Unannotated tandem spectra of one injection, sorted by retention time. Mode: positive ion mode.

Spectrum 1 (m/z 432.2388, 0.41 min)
mz,intensity
160.0642,16
170.0491,21
188.0608,24
206.0700,29
207.0522,14
224.0794,35
301.1453,26
302.1357,10
319.1538,100
337.1647,28

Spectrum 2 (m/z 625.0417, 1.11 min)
mz,intensity
477.9898,4
540.0061,12
622.0287,100
623.0316,18

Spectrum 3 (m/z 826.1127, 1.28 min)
mz,intensity
146.0602,4
188.0701,28
189.0738,4
205.0973,17
622.0298,100
623.0344,16

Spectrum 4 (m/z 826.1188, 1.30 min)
mz,intensity
188.0710,40
205.0979,14
622.0285,100
623.0277,13

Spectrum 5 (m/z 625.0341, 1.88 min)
mz,intensity
477.9902,4
540.0056,11
622.0287,100
623.0319,17

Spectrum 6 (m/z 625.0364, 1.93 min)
mz,intensity
477.9889,5
540.0057,10
622.0286,100
623.0318,17

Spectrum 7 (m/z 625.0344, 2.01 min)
mz,intensity
540.0063,11
558.0179,4
622.0286,100
623.0324,18

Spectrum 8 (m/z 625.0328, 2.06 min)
mz,intensity
540.0068,11
622.0287,100
623.0324,18

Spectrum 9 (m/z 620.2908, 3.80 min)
mz,intensity
331.9554,12
393.9730,21
413.9752,13
415.9735,17
455.9867,18
475.9939,24
477.9901,39
540.0063,100
541.0108,14
558.0197,30

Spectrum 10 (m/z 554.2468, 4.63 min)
mz,intensity
500.2202,6
536.2355,16
537.2448,5
554.2474,100

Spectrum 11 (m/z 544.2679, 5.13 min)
mz,intensity
524.2386,2
526.2562,5
527.2697,3
541.2541,2
542.2415,3
544.2700,100

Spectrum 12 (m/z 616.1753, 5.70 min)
mz,intensity
309.9514,10
331.9500,12
455.9870,16
475.9996,8
478.0037,10
540.0049,41
557.1642,34
558.0201,13
558.1590,9
616.1780,100

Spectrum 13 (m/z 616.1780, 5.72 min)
mz,intensity
393.9711,8
475.9883,6
477.9911,9
540.0082,12
555.1698,7
557.1630,34
558.0097,6
558.1699,17
614.1783,6
616.1756,100

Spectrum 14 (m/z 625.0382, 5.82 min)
mz,intensity
540.0070,11
622.0289,100
623.0315,17

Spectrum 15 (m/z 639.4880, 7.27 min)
mz,intensity
283.2633,8
311.2996,12
321.2107,16
339.2236,100
340.2198,18
357.2328,94
358.2348,28
375.2402,43
376.2485,9
639.4882,29

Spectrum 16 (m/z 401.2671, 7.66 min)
mz,intensity
311.2950,100
312.2988,25
313.3037,4
399.3055,4
401.2660,13

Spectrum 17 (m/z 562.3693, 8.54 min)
mz,intensity
242.8456,6
559.1283,18
559.4206,5
559.5320,10
560.1304,24
560.4102,7
562.3699,100

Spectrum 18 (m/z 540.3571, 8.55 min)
mz,intensity
162.9050,5
184.8865,5
256.2667,9
257.2575,6
282.2837,11
299.0649,5
497.2856,5
540.3555,100

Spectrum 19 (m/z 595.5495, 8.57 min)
mz,intensity
113.0775,5
309.3288,5
310.3115,16
311.3119,6
327.3348,7
343.2686,5
577.5391,21
578.5407,12
579.5552,5
595.5505,100

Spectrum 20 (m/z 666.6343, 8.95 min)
mz,intensity
80.9513,5
118.9290,5
283.2626,5
309.2795,10
311.2951,100
312.2939,20
391.3028,11
666.6399,20

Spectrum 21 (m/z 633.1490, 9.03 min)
mz,intensity
223.0648,4
224.0628,3
283.0461,3
301.0598,4
311.2981,3
355.0723,4
356.0743,4
357.0697,7
358.0669,3
633.1497,100

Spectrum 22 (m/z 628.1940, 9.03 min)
mz,intensity
223.0637,58
224.0661,14
281.0506,23
285.0081,29
299.0638,36
355.0703,100
356.0712,38
357.0740,14
359.0288,22
371.1049,18

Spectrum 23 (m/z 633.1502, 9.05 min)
mz,intensity
223.0646,6
224.0636,3
225.0583,3
287.0057,3
299.0597,2
301.0602,3
355.0689,5
356.0681,4
357.0694,11
633.1501,100

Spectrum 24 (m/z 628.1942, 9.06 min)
mz,intensity
223.0642,59
225.0445,32
267.0013,15
285.0092,40
299.0625,45
355.0697,100
356.0733,41
357.0706,25
359.0280,28
371.0991,19

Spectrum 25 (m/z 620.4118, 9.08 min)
mz,intensity
331.9554,13
393.9716,23
413.9776,14
415.9728,16
455.9875,18
475.9930,20
477.9887,38
540.0062,100
558.0170,37
620.4102,24

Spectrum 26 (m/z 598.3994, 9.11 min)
mz,intensity
596.5963,6
598.3975,100

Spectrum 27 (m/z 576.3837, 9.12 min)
mz,intensity
575.2776,4
575.4098,6
576.3841,100
576.5104,5

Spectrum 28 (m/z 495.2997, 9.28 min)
mz,intensity
465.2386,6
475.2838,6
493.3124,5
495.3002,100

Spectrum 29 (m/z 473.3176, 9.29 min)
mz,intensity
134.9822,10
249.0685,17
305.1311,60
306.1336,11
342.3100,7
361.1919,100
362.1992,20
417.2660,13
471.3295,7
471.3601,12

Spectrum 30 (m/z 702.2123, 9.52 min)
mz,intensity
223.0633,45
285.0096,24
299.0605,38
341.0187,24
355.0695,100
356.0695,31
357.0688,21
359.0287,32
371.1006,29
429.0887,30

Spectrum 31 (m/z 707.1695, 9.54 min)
mz,intensity
223.0634,3
299.0621,3
301.0576,2
355.0708,4
356.0718,4
357.0691,7
358.0700,2
361.0294,3
373.1016,2
707.1688,100

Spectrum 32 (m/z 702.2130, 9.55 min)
mz,intensity
223.0643,50
281.0513,22
285.0109,27
299.0618,46
355.0710,100
356.0735,34
357.0678,22
359.0280,47
371.1002,27
429.0878,30

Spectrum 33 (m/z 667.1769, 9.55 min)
mz,intensity
149.0434,20
167.0549,19
225.0447,26
285.0096,19
311.2945,100
312.2990,28
341.0176,38
355.0696,20
359.0291,77
360.0305,31

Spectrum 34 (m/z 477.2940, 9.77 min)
mz,intensity
80.9488,10
147.1164,18
253.0421,100
254.0437,10
271.0519,7
309.1029,64
310.1102,18
365.1676,42
474.3535,7
475.2598,7

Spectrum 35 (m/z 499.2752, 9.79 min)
mz,intensity
162.9039,6
284.8122,4
455.3144,5
497.3842,6
499.2737,100

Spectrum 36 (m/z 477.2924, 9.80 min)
mz,intensity
80.9498,7
140.9049,7
147.1188,9
253.0420,100
254.0454,13
271.0501,8
309.1042,60
310.1050,10
365.1672,36
366.1703,13

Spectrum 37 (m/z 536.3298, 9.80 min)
mz,intensity
253.0443,60
281.2968,11
282.2798,100
283.2859,28
299.3067,24
309.1061,68
365.1682,72
366.1699,21
421.2328,12
499.2754,23

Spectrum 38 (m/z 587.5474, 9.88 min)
mz,intensity
80.9493,5
184.8899,4
475.1893,4
558.0101,7
585.4709,15
587.5464,100

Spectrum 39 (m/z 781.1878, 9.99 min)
mz,intensity
223.0640,5
299.0609,5
301.0591,5
355.0691,12
356.0719,11
357.0672,12
359.0316,5
361.0258,6
373.0991,5
781.1871,100

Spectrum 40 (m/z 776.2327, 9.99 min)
mz,intensity
223.0650,27
281.0519,15
285.0105,20
299.0617,37
355.0706,100
356.0725,34
357.0684,22
359.0280,24
371.1005,31
429.0882,22

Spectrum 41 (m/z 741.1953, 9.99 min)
mz,intensity
149.0459,30
167.0552,25
239.0972,36
281.0521,45
299.0614,100
300.0617,28
341.0195,30
355.0687,28
359.0276,56
415.0370,30

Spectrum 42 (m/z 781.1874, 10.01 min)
mz,intensity
223.0625,7
281.0505,4
285.0085,5
299.0610,8
355.0700,14
356.0707,12
357.0679,12
371.0992,4
373.0995,7
781.1870,100

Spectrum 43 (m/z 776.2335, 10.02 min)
mz,intensity
223.0643,46
281.0518,23
285.0095,23
299.0621,43
341.0196,23
355.0708,100
356.0699,40
357.0707,24
359.0272,33
371.1023,32

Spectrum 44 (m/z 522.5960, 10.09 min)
mz,intensity
190.9037,16
522.5994,100

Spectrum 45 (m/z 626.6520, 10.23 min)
mz,intensity
190.8988,5
394.9763,6
395.9701,5
477.9887,6
541.0107,16
542.0145,6
622.0209,5
623.0323,100
624.0340,73
625.0338,10

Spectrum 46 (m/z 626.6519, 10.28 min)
mz,intensity
190.9017,5
331.9638,5
456.9838,4
478.9837,6
541.0115,16
559.0241,7
622.0345,5
623.0320,100
624.0330,72
625.0388,7

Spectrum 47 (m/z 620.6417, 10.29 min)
mz,intensity
331.9532,11
393.9719,21
413.9796,14
415.9742,12
455.9897,20
475.9952,23
477.9909,40
540.0067,100
541.0098,10
558.0184,31

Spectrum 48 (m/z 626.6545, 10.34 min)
mz,intensity
190.9007,8
331.9553,6
415.9693,7
540.0046,6
541.0096,19
542.0190,9
622.0294,7
623.0306,100
624.0331,93
625.0413,11

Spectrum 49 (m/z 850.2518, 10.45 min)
mz,intensity
223.0641,20
281.0507,14
285.0116,13
299.0626,26
355.0705,100
356.0715,34
357.0662,15
359.0276,27
371.1021,33
429.0873,18

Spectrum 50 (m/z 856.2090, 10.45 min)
mz,intensity
300.0607,8
301.0615,8
355.0668,19
356.0711,23
357.0688,21
358.0716,11
359.0280,12
361.0258,9
371.1067,8
856.2057,100

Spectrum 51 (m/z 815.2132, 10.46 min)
mz,intensity
149.0463,15
167.0548,13
221.0846,16
239.0951,28
281.0526,32
285.0080,16
299.0607,50
355.0684,100
356.0716,32
415.0385,21

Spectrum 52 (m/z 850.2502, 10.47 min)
mz,intensity
223.0636,24
285.0117,17
299.0615,31
355.0711,100
356.0703,35
357.0695,19
359.0288,37
371.1019,34
372.1012,15
429.0858,31

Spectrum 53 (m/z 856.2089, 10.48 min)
mz,intensity
190.9026,15
299.0632,13
300.0587,7
355.0673,14
356.0713,22
357.0667,30
358.0717,7
373.0905,19
432.0853,8
856.2090,100

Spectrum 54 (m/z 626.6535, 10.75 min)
mz,intensity
190.9014,11
355.0691,6
394.9785,6
478.9923,5
540.0006,6
541.0079,18
542.0051,10
623.0305,100
624.0328,77
625.0329,14

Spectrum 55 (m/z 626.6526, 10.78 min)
mz,intensity
190.9012,25
477.9954,5
479.0017,8
540.0200,5
541.0087,17
542.0135,14
559.0121,6
623.0330,100
624.0355,70
625.0321,15

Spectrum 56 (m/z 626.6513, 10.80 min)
mz,intensity
190.9015,14
458.9860,6
540.0004,7
541.0074,18
542.0207,6
559.0153,9
622.0345,6
623.0328,100
624.0344,95
625.0360,11

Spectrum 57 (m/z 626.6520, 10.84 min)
mz,intensity
190.9022,22
478.9953,6
540.0092,7
541.0090,10
559.0156,5
622.0290,9
623.0292,100
623.9672,5
624.0345,81
625.0402,16

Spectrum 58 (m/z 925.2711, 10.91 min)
mz,intensity
223.0645,26
281.0502,21
299.0629,32
355.0706,100
356.0728,35
357.0683,28
359.0284,39
371.1013,43
429.0882,42
922.0140,21

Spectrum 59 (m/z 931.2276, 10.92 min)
mz,intensity
300.0565,8
355.0688,22
356.0639,9
357.0666,19
358.0704,9
372.0976,11
430.0917,9
431.0897,10
929.2275,100
931.2267,80

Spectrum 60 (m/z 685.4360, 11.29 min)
mz,intensity
190.9030,1
685.4357,100

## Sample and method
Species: Acinonyx jubatus
Acquired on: maXis
Treatment: pre-transition diet
Material: feces
Health: healthy
Dataset: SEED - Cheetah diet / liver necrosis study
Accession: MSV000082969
